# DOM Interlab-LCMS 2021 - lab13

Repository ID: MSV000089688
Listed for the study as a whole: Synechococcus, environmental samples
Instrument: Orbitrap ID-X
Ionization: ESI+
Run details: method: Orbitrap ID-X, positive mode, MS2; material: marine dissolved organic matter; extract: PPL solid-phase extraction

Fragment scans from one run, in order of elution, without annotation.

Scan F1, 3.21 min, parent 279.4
Tall, 30-100% at m/z 219.3 279.4 279.4.
Medium, 10-30% at m/z 149.2 163.2 201.2 261.4 279.4.
Short, 0-10% at m/z 216.1 247.4.

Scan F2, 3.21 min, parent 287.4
Tall, 30-100% at m/z 75.1 287.4.
Medium, 10-30% at m/z 61.1 287.4 287.5.
Short, 0-10% at m/z 133.2 161.3 173.5 179.3 269.4.

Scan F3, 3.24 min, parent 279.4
Tall, 30-100% at m/z 219.3 279.4 279.4.
Medium, 10-30% at m/z 149.2 163.2 201.2 261.4 279.4.
Short, 0-10% at m/z 172.1 216.1.

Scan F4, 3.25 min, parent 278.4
Tall, 30-100% at m/z 278.4 278.5.
Medium, 10-30% at m/z 219.3 261.4.
Short, 0-10% at m/z 160.3 163.2 201.2 218.3 278.4 278.5.

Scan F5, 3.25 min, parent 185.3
Tall, 30-100% at m/z 79.1 85.0 85.1 121.2 149.2.
Medium, 10-30% at m/z 55.1 93.2 103.1 107.2 125.2.

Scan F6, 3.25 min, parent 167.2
Tall, 30-100% at m/z 85.0.
Medium, 10-30% at m/z 103.1 167.2.
Short, 0-10% at m/z 57.0 79.1 93.2 107.2 121.1 121.2 149.2.

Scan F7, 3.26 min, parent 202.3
Tall, 30-100% at m/z 121.2 149.2 185.3.
Medium, 10-30% at m/z 79.1 85.1 93.2 107.2 167.2 202.3.
Short, 0-10% at m/z 125.2.

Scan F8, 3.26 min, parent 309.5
Tall, 30-100% at m/z 59.1 309.5 309.5.
Medium, 10-30% at m/z 173.5 291.4 309.4.
Short, 0-10% at m/z 224.3 274.4 277.4 291.4.

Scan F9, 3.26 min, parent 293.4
Tall, 30-100% at m/z 293.4.
Medium, 10-30% at m/z 120.2 275.4 293.4 293.5.
Short, 0-10% at m/z 234.3 247.4 248.4 257.4 276.4.

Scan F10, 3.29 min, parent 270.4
Tall, 30-100% at m/z 89.1 103.1 133.2 207.3 211.2 253.4 270.4.
Medium, 10-30% at m/z 87.1 270.4 270.5.

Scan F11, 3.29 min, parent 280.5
Tall, 30-100% at m/z 280.5.
Medium, 10-30% at m/z 280.4 280.4 280.4.
Short, 0-10% at m/z 120.2 138.3 198.2 216.3 262.4 280.4.

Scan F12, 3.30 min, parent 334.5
Tall, 30-100% at m/z 317.5 334.5 334.5.
Medium, 10-30% at m/z 334.5.
Short, 0-10% at m/z 146.9 194.3 289.4 316.5 317.4 334.5.

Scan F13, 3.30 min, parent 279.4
Tall, 30-100% at m/z 219.3 261.4 279.4 279.4.
Medium, 10-30% at m/z 149.2 279.4.
Short, 0-10% at m/z 163.2 216.3 217.3 247.4.

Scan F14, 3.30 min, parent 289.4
Tall, 30-100% at m/z 271.3 289.4.
Medium, 10-30% at m/z 184.3 227.3 289.4 289.4 289.5.
Short, 0-10% at m/z 138.2 173.5 289.5.

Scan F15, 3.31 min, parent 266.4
Tall, 30-100% at m/z 266.4.
Medium, 10-30% at m/z 266.4.
Short, 0-10% at m/z 146.2 173.5 234.3 235.3 248.4 248.4 266.4 266.5.

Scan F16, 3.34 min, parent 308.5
Tall, 30-100% at m/z 308.5.
Medium, 10-30% at m/z 291.4 308.5.
Short, 0-10% at m/z 59.1 173.5 262.4 263.4 277.4 308.4 308.5.

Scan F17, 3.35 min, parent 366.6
Tall, 30-100% at m/z 188.3 366.6.
Medium, 10-30% at m/z 83.1 111.2 114.2 170.2 349.5 366.5 366.5 366.6.

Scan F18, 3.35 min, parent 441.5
Tall, 30-100% at m/z 283.4 441.5.
Medium, 10-30% at m/z 285.4.
Short, 0-10% at m/z 223.3 226.3 284.4 286.4 299.4 313.4 314.5.

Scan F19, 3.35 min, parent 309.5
Tall, 30-100% at m/z 309.5 309.5.
Medium, 10-30% at m/z 59.1 277.4 291.4 292.4 309.4.
Short, 0-10% at m/z 204.3 249.4 291.4.

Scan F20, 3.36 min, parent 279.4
Tall, 30-100% at m/z 219.3 261.4 279.4 279.4.
Medium, 10-30% at m/z 149.2 247.4 279.4.
Short, 0-10% at m/z 173.5 216.3 217.3.

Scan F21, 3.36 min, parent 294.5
Tall, 30-100% at m/z 294.5 294.5.
Short, 0-10% at m/z 96.2 120.2 166.3 173.5 248.4 276.4 277.4 294.4.

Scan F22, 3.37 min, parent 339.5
Tall, 30-100% at m/z 339.5 339.5.
Medium, 10-30% at m/z 114.2 226.3 303.4 307.4 321.5 323.4 339.5 339.6.

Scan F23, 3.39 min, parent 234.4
Tall, 30-100% at m/z 110.2 234.4.
Medium, 10-30% at m/z 72.1 116.2 128.2 152.2 194.1 202.3 234.3 234.4.

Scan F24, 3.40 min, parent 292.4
Tall, 30-100% at m/z 292.4 292.4 292.5.
Short, 0-10% at m/z 126.2 233.3 274.4 274.4 274.5 275.4 275.4.

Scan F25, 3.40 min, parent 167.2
Tall, 30-100% at m/z 85.0.
Medium, 10-30% at m/z 103.1 121.1 167.2.
Short, 0-10% at m/z 57.0 79.1 93.2 139.2 149.2 149.2.

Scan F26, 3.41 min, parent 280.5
Tall, 30-100% at m/z 280.4 280.5.
Medium, 10-30% at m/z 280.4.
Short, 0-10% at m/z 138.3 196.3 198.2 216.3 280.4 280.4 280.5.

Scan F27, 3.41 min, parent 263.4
Tall, 30-100% at m/z 263.4 263.4.
Medium, 10-30% at m/z 245.4 263.4.
Short, 0-10% at m/z 74.1 173.5 203.3 217.3 231.3 263.4.

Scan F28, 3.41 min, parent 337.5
Tall, 30-100% at m/z 337.5 337.5 337.6.
Medium, 10-30% at m/z 173.5 305.4 319.4 319.5 320.4 337.4.
Short, 0-10% at m/z 287.4.

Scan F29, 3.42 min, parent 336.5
Tall, 30-100% at m/z 336.5 336.6.
Medium, 10-30% at m/z 319.4 336.5.
Short, 0-10% at m/z 208.3 263.4 274.4 277.4 287.4 305.4.

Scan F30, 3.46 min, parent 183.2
Tall, 30-100% at m/z 114.1.
Medium, 10-30% at m/z 57.0 73.0 123.2 132.1 142.1.
Short, 0-10% at m/z 91.0 95.2 119.1 183.3.

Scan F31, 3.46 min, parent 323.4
Tall, 30-100% at m/z 287.4 323.4 323.5.
Medium, 10-30% at m/z 273.4 305.4 323.5.
Short, 0-10% at m/z 173.5 255.3 291.4 305.5.

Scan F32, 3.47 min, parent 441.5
Tall, 30-100% at m/z 284.4 286.4.
Medium, 10-30% at m/z 173.5 314.5 361.4 407.5 407.5 412.6 425.5 425.6.

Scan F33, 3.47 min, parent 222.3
Tall, 30-100% at m/z 91.1 222.3 222.4 222.4.
Medium, 10-30% at m/z 58.1 105.2 190.3.
Short, 0-10% at m/z 119.2 148.2 162.3.

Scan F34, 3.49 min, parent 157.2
Tall, 30-100% at m/z 79.1 93.2 97.2 111.2 121.2 139.2.
Medium, 10-30% at m/z 91.1 95.1.
Short, 0-10% at m/z 69.1 157.2.

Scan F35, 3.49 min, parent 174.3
Tall, 30-100% at m/z 93.2 97.2 111.2 139.2 157.2.
Medium, 10-30% at m/z 79.1 121.2.
Short, 0-10% at m/z 69.1 114.2 174.3.

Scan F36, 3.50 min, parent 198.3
Tall, 30-100% at m/z 124.2 156.3 198.3.
Medium, 10-30% at m/z 96.2 138.2 139.2 166.3 173.5 198.3 198.4.

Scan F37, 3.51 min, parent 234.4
Tall, 30-100% at m/z 234.4.
Medium, 10-30% at m/z 110.2 174.3 202.3 202.3.
Short, 0-10% at m/z 116.2 128.2 152.2 234.3 234.4.

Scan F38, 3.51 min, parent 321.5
Tall, 30-100% at m/z 321.5 321.5.
Medium, 10-30% at m/z 173.5 303.4.
Short, 0-10% at m/z 85.1 259.4 275.4 289.4 303.4 321.4.

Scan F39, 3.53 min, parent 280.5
Tall, 30-100% at m/z 280.4 280.5.
Medium, 10-30% at m/z 280.4 280.4.
Short, 0-10% at m/z 196.3 216.1 220.3 262.4 263.4 280.5.

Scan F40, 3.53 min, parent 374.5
Tall, 30-100% at m/z 374.6.
Medium, 10-30% at m/z 112.2 172.3 173.5 286.4 293.4 339.4 357.5 374.5 374.6.

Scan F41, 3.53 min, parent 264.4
Tall, 30-100% at m/z 229.3 247.4 264.4 264.4 264.5.
Medium, 10-30% at m/z 246.4.
Short, 0-10% at m/z 204.3 232.3 246.4 264.3.

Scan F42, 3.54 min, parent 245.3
Tall, 30-100% at m/z 126.2 227.3 245.3 245.4 245.4.
Medium, 10-30% at m/z 84.2 93.2 97.2 149.3 209.3.

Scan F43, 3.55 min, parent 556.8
Tall, 30-100% at m/z 173.5 174.3.
Medium, 10-30% at m/z 124.2 156.3 173.5 175.3 188.3 279.4 556.7 556.8.

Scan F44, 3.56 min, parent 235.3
Tall, 30-100% at m/z 158.2 175.3 235.3.
Medium, 10-30% at m/z 130.2 132.2 157.2 235.4.
Short, 0-10% at m/z 217.3 218.3 235.4.

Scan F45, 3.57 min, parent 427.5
Tall, 30-100% at m/z 269.4 427.5.
Medium, 10-30% at m/z 271.4.
Short, 0-10% at m/z 111.2 129.2 173.5 241.4 285.4 299.4 427.6.

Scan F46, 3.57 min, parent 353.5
Tall, 30-100% at m/z 325.5 353.5.
Medium, 10-30% at m/z 212.3 353.5.
Short, 0-10% at m/z 167.2 184.3 307.5 321.4 335.5 353.6.

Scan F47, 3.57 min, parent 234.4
Tall, 30-100% at m/z 234.4.
Medium, 10-30% at m/z 158.2 174.3 175.3 202.3.
Short, 0-10% at m/z 110.2 130.2 202.3 234.3 234.4.

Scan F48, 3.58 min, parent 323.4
Tall, 30-100% at m/z 323.4 323.5.
Medium, 10-30% at m/z 273.4 287.4 305.4 305.5 323.5.
Short, 0-10% at m/z 255.3 291.4 306.4.

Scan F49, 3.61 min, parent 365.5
Tall, 30-100% at m/z 365.5 365.5 365.6.
Medium, 10-30% at m/z 112.2 174.3 347.5 347.5 348.5 365.6.
Short, 0-10% at m/z 302.4.

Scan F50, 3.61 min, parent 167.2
Tall, 30-100% at m/z 85.0.
Medium, 10-30% at m/z 103.1 121.1.
Short, 0-10% at m/z 57.0 107.2 139.2 144.1 167.2 167.2 167.3.

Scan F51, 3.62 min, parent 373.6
Tall, 30-100% at m/z 285.4 373.6.
Medium, 10-30% at m/z 339.4 358.5.
Short, 0-10% at m/z 173.5 293.4 321.4 357.5 373.5 373.5.

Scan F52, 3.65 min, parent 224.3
Tall, 30-100% at m/z 93.2 114.1 132.1 160.1 165.2 224.4 224.4.
Medium, 10-30% at m/z 79.1 121.2 142.1.

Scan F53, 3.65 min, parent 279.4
Tall, 30-100% at m/z 219.3 279.4 279.4.
Medium, 10-30% at m/z 149.2 201.2 261.4.
Short, 0-10% at m/z 173.5 216.1 247.4 279.4.

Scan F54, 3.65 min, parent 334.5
Tall, 30-100% at m/z 86.1 125.2 334.5 334.5.
Medium, 10-30% at m/z 83.1 111.2 128.2 142.2 202.3 334.5.

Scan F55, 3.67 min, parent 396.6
Tall, 30-100% at m/z 126.2 140.2 182.3 200.3 218.3 396.6.
Medium, 10-30% at m/z 141.2 158.2 170.3 396.6.

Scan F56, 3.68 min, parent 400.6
Tall, 30-100% at m/z 99.1 111.2 127.2 155.2 169.2 187.2 365.5.
Medium, 10-30% at m/z 173.2 347.5 365.4.

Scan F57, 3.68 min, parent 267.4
Tall, 30-100% at m/z 231.3 249.4 267.4.
Medium, 10-30% at m/z 196.3 203.3 207.3 221.3 250.4 267.4.
Short, 0-10% at m/z 267.4.

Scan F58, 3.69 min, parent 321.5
Tall, 30-100% at m/z 303.4 321.5 321.5.
Medium, 10-30% at m/z 229.3 289.4.
Short, 0-10% at m/z 261.4 271.4 275.4 304.5 321.4.

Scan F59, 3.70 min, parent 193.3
Tall, 30-100% at m/z 193.3.
Medium, 10-30% at m/z 137.2 178.3.
Short, 0-10% at m/z 96.2 108.1 129.1 149.2 150.2 173.5 193.3.

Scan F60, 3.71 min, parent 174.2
Tall, 30-100% at m/z 146.2 174.2.
Medium, 10-30% at m/z 128.2 174.3.
Short, 0-10% at m/z 93.2 139.2 157.2.

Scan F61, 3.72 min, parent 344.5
Tall, 30-100% at m/z 344.5 344.5.
Medium, 10-30% at m/z 70.1 173.5 291.4 309.4 309.4 327.4 344.5 344.6.

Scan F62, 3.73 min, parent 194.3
Tall, 30-100% at m/z 194.3 194.3.
Medium, 10-30% at m/z 135.2 138.2 150.2 179.3 194.3 194.3.
Short, 0-10% at m/z 137.2 151.2.

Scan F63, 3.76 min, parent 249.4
Tall, 30-100% at m/z 88.1 215.3 233.3.
Medium, 10-30% at m/z 59.1 140.2 146.2 164.2 233.4.
Short, 0-10% at m/z 120.2 233.3.

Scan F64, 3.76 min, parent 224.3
Tall, 30-100% at m/z 93.2 114.1 132.1 160.1 224.4 224.4.
Medium, 10-30% at m/z 121.2 142.1 165.2 224.3.

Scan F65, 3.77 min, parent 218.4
Tall, 30-100% at m/z 114.2 218.4.
Medium, 10-30% at m/z 96.2 132.2 177.1 200.3 218.4.
Short, 0-10% at m/z 69.1 115.1 218.3.

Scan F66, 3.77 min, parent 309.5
Tall, 30-100% at m/z 309.5 309.5.
Medium, 10-30% at m/z 59.1 246.4 273.4 277.4 291.4 292.4 309.4.
Short, 0-10% at m/z 220.4.

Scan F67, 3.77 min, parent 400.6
Tall, 30-100% at m/z 97.1 99.1 111.2 127.2 155.2 187.2.
Medium, 10-30% at m/z 169.2 269.3 347.5 365.5.

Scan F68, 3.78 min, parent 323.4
Tall, 30-100% at m/z 291.4 323.4 323.5.
Medium, 10-30% at m/z 305.4 305.5 323.5.
Short, 0-10% at m/z 173.5 259.3 291.4 292.4.

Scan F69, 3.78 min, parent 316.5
Tall, 30-100% at m/z 216.3 316.5.
Medium, 10-30% at m/z 159.2 176.3 316.5 316.5.
Short, 0-10% at m/z 85.1 86.2 87.1 115.2.

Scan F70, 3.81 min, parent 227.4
Tall, 30-100% at m/z 100.2 227.4.
Medium, 10-30% at m/z 55.1 209.4.
Short, 0-10% at m/z 83.2.

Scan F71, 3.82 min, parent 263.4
Tall, 30-100% at m/z 213.3 263.4.
Medium, 10-30% at m/z 158.3 216.3 231.3 245.4.
Short, 0-10% at m/z 70.1 144.2 174.3 263.4.

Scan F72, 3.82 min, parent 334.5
Tall, 30-100% at m/z 334.5 334.5.
Medium, 10-30% at m/z 316.5.
Short, 0-10% at m/z 85.1 173.5 256.4 303.4 317.4 317.5 334.5.

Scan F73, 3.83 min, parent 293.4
Tall, 30-100% at m/z 293.4.
Medium, 10-30% at m/z 231.4 275.4 293.4 293.5.
Short, 0-10% at m/z 173.5 203.4 233.3 249.4 276.4.

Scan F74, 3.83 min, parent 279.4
Tall, 30-100% at m/z 147.2.
Medium, 10-30% at m/z 173.5 222.3 246.4 249.4 263.4 264.3 264.4.
Short, 0-10% at m/z 162.3 218.3.

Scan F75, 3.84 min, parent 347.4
Tall, 30-100% at m/z 285.4 329.4 347.4 347.5 347.5.
Medium, 10-30% at m/z 173.5 242.3 303.4 315.4 347.5.

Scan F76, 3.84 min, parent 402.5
Tall, 30-100% at m/z 321.4 339.4 349.4 367.5 367.5 385.5 402.6 402.6.
Medium, 10-30% at m/z 321.5 349.5.

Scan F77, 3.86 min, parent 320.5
Tall, 30-100% at m/z 230.4 320.5 320.5 320.5.
Medium, 10-30% at m/z 258.4 276.4.
Short, 0-10% at m/z 202.3 231.4 240.4 289.4.

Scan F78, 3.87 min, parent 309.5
Tall, 30-100% at m/z 120.2 309.5 309.5.
Medium, 10-30% at m/z 59.1 123.2 162.2 277.4 291.4 292.4 309.4.

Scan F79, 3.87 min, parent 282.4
Tall, 30-100% at m/z 282.4.
Medium, 10-30% at m/z 282.4 282.5.
Short, 0-10% at m/z 194.3 208.3 222.4 250.4 264.4 264.4 282.4.

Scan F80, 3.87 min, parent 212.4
Tall, 30-100% at m/z 138.3 212.4.
Medium, 10-30% at m/z 84.2.
Short, 0-10% at m/z 85.0 89.0 111.2 173.5 180.3 212.3 212.3.

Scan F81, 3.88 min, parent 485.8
Tall, 30-100% at m/z 102.2 485.8.
Medium, 10-30% at m/z 173.5 302.5.
Short, 0-10% at m/z 103.2 123.2 405.5 433.5 451.6 469.6.

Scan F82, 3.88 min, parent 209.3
Tall, 30-100% at m/z 59.1 89.1 103.2.
Medium, 10-30% at m/z 85.0 191.3 209.3.
Short, 0-10% at m/z 133.2 173.5 209.3 209.3.

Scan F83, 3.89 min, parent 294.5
Tall, 30-100% at m/z 294.5 294.5.
Medium, 10-30% at m/z 294.4.
Short, 0-10% at m/z 134.2 136.2 249.4 276.4 276.4 276.4 277.4.

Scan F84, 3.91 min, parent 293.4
Tall, 30-100% at m/z 275.4 293.4.
Medium, 10-30% at m/z 231.4 293.4 293.5.
Short, 0-10% at m/z 203.4 247.4 249.4 261.4 275.4.

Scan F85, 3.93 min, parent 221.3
Tall, 30-100% at m/z 120.2 221.3.
Medium, 10-30% at m/z 180.3 221.3.
Short, 0-10% at m/z 103.2 121.2 175.3 178.3 196.3 203.3.

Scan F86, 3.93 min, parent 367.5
Tall, 30-100% at m/z 335.5 349.5 350.5 367.5 367.6.
Medium, 10-30% at m/z 173.5 327.4 332.4 349.4 367.6.

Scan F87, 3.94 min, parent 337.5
Tall, 30-100% at m/z 337.5 337.5 337.6.
Medium, 10-30% at m/z 173.5 277.4 305.4 319.4 319.5 320.4.
Short, 0-10% at m/z 292.4.

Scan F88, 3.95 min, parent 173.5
Tall, 30-100% at m/z 81.2 109.2 111.2 137.2.
Medium, 10-30% at m/z 67.1 79.1 83.1 85.1 127.2 155.2.

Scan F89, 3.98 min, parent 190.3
Tall, 30-100% at m/z 109.2 120.2 137.2 155.2 162.2 173.3 190.2.
Medium, 10-30% at m/z 81.2 111.2 149.2.

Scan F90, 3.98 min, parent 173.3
Tall, 30-100% at m/z 81.2 109.2 111.2 137.2.
Medium, 10-30% at m/z 67.1 79.1 83.1 127.2 155.2 173.3.

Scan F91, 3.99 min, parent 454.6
Tall, 30-100% at m/z 126.2 138.2 186.3 204.3 236.3.
Medium, 10-30% at m/z 84.1 127.2 144.2 168.2 187.2.

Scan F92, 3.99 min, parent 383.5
Tall, 30-100% at m/z 351.5 383.5.
Medium, 10-30% at m/z 173.5 291.4 319.4 333.4 365.5 366.5 383.6.
Short, 0-10% at m/z 352.5.

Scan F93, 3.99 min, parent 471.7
Tall, 30-100% at m/z 126.2 186.3 204.3 236.3.
Medium, 10-30% at m/z 138.2 144.2 187.2 422.6 437.5 437.6.

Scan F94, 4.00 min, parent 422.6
Tall, 30-100% at m/z 126.2 127.2 138.2 144.2 168.2 186.3 187.2 204.3 422.6 422.6.

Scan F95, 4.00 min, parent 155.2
Tall, 30-100% at m/z 111.2 114.2.
Medium, 10-30% at m/z 73.0 79.1 81.2 83.1 91.0 109.2 114.1 155.2.

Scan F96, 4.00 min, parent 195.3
Tall, 30-100% at m/z 89.1 173.5 177.3 195.3 195.3.
Medium, 10-30% at m/z 110.1 114.1 132.1 138.2 195.3.

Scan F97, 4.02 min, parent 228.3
Tall, 30-100% at m/z 122.2 182.3 228.3 228.4.
Medium, 10-30% at m/z 80.1 95.2 136.2 150.2.
Short, 0-10% at m/z 119.2 154.3.

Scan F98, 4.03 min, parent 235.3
Tall, 30-100% at m/z 158.2 175.3 235.3.
Medium, 10-30% at m/z 130.2 132.2 157.2 235.4.
Short, 0-10% at m/z 217.3 218.3 235.4.

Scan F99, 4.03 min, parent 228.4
Tall, 30-100% at m/z 122.2 182.3 228.3 228.4.
Medium, 10-30% at m/z 95.2 136.2 150.2.
Short, 0-10% at m/z 80.1 119.2 154.3.

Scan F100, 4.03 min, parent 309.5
Tall, 30-100% at m/z 291.4 309.5 309.5.
Medium, 10-30% at m/z 59.1 277.4 292.4 309.4.
Short, 0-10% at m/z 127.2 247.4 273.4.

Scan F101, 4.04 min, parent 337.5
Tall, 30-100% at m/z 337.5.
Medium, 10-30% at m/z 305.4 337.5.
Short, 0-10% at m/z 161.3 173.5 247.4 261.4 275.4 319.4 337.6.

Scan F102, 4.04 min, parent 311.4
Tall, 30-100% at m/z 124.2 235.3 311.4 311.5.
Medium, 10-30% at m/z 138.2 161.3 279.4 293.4 293.4 311.5.

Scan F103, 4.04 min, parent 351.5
Tall, 30-100% at m/z 351.5 351.5.
Medium, 10-30% at m/z 273.4 301.4 319.4 333.5 334.5 351.5 351.6.
Short, 0-10% at m/z 335.5.

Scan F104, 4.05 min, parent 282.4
Tall, 30-100% at m/z 282.4 282.4.
Medium, 10-30% at m/z 264.4 282.5.
Short, 0-10% at m/z 176.3 204.3 208.3 236.4 250.4 264.4.

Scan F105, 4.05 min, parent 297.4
Tall, 30-100% at m/z 196.3 279.4 280.4 297.4 297.5 297.6.
Medium, 10-30% at m/z 127.2 136.2 179.2 256.5.

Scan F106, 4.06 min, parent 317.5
Tall, 30-100% at m/z 317.4 317.5 317.5.
Medium, 10-30% at m/z 86.2 107.2 121.2 149.2 173.5 177.3 317.4.

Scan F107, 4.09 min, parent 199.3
Tall, 30-100% at m/z 99.1 170.2 199.3.
Medium, 10-30% at m/z 71.1.
Short, 0-10% at m/z 105.1 135.2 142.2 163.2 181.3 181.3.

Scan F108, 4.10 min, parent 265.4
Tall, 30-100% at m/z 219.4 247.4 265.4.
Medium, 10-30% at m/z 265.4.
Short, 0-10% at m/z 164.3 177.3 178.3 247.4 248.3 248.4.

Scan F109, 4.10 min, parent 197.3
Tall, 30-100% at m/z 55.1 79.1 109.2 123.2 137.2 151.2 169.3 179.2.
Medium, 10-30% at m/z 81.2 105.2.

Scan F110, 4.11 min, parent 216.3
Tall, 30-100% at m/z 99.1 181.3.
Medium, 10-30% at m/z 71.1 135.2 163.2 199.3 216.3.
Short, 0-10% at m/z 105.1 216.3 216.4.

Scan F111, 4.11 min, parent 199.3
Tall, 30-100% at m/z 99.1 170.2 199.3.
Medium, 10-30% at m/z 71.1 105.1 135.2 163.2.
Short, 0-10% at m/z 74.2 142.2 181.3.

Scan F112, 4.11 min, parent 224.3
Tall, 30-100% at m/z 93.2 114.1 142.1 165.2 224.3 224.4 224.4.
Medium, 10-30% at m/z 121.2 206.3 224.4.

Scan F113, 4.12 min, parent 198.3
Tall, 30-100% at m/z 124.2 166.3 198.3 198.4.
Medium, 10-30% at m/z 55.1 112.2 138.2 156.3 198.3 198.3.

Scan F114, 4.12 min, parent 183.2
Tall, 30-100% at m/z 114.1 123.2 132.1.
Medium, 10-30% at m/z 73.0 95.2 119.1 137.2 160.1 165.3 173.5.

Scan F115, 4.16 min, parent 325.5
Tall, 30-100% at m/z 136.2 153.3 278.4 325.5 325.5.
Medium, 10-30% at m/z 155.2 218.3 307.4 308.4 325.5.

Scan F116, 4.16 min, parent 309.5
Tall, 30-100% at m/z 309.5.
Medium, 10-30% at m/z 233.4 291.4 309.5.
Short, 0-10% at m/z 59.1 231.3 273.4 277.4 292.4 309.4.

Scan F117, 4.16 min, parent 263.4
Tall, 30-100% at m/z 245.4 263.4.
Medium, 10-30% at m/z 217.3 245.3.
Short, 0-10% at m/z 202.3 203.3 230.3 231.3 246.4 263.4.

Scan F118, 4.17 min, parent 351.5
Tall, 30-100% at m/z 351.5 351.5.
Medium, 10-30% at m/z 160.3 301.4 319.4 333.5 334.5 335.5 351.5 351.6.
